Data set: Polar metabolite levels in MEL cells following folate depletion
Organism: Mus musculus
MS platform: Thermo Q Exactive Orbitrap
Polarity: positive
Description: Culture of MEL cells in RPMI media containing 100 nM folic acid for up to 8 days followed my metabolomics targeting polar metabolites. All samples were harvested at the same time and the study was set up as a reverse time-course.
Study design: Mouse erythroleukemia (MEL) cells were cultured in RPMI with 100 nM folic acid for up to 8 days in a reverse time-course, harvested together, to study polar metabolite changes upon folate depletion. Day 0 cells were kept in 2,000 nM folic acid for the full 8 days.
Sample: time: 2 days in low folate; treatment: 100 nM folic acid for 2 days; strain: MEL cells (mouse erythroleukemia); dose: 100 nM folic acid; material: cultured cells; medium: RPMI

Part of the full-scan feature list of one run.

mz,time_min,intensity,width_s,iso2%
397.334,1.83,1.9e5,11,-
546.282,1.83,1.9e5,4,-
359.163,1.83,1.8e5,4,-
538.387,1.83,1.7e5,21,-
376.059,1.83,1.6e5,6,-
313.142,1.84,3.8e5,10,-
601.334,1.85,8.2e5,19,-
359.203,1.85,4.8e5,10,-
526.313,1.85,4.0e5,14,-
256.180,1.85,3.4e5,6,-
731.605,1.85,2.6e5,11,-
424.363,1.85,2.4e5,11,-
548.334,1.85,2.3e5,10,-
415.211,1.85,2.1e5,14,-
464.312,1.85,2.0e5,19,-
341.315,1.85,1.9e5,4,-
506.287,1.85,1.7e5,11,-
438.405,1.85,1.5e5,19,-
402.320,1.85,1.5e5,4,-
426.320,1.85,1.5e5,4,-
451.281,1.85,1.5e5,6,-
334.222,1.85,1.5e5,4,-
523.321,1.85,1.4e5,6,-
546.355,1.86,8.0e5,17,-
424.305,1.86,7.7e4,11,-
536.407,1.86,6.8e4,16,-
599.318,1.88,7.4e5,17,-
526.377,1.88,4.3e5,19,-
290.141,1.88,3.8e5,7,-
555.292,1.88,3.3e5,14,-
548.371,1.88,2.5e5,10,-
358.294,1.88,1.9e5,7,-
296.206,1.88,1.6e5,4,-
398.289,1.88,1.5e5,7,-
393.239,1.88,1.5e5,9,-
269.210,1.88,1.5e5,6,-
356.279,1.88,1.4e5,6,-
313.175,1.88,1.3e5,4,-
336.237,1.88,1.3e5,4,-
284.221,1.88,5.9e5,10,-
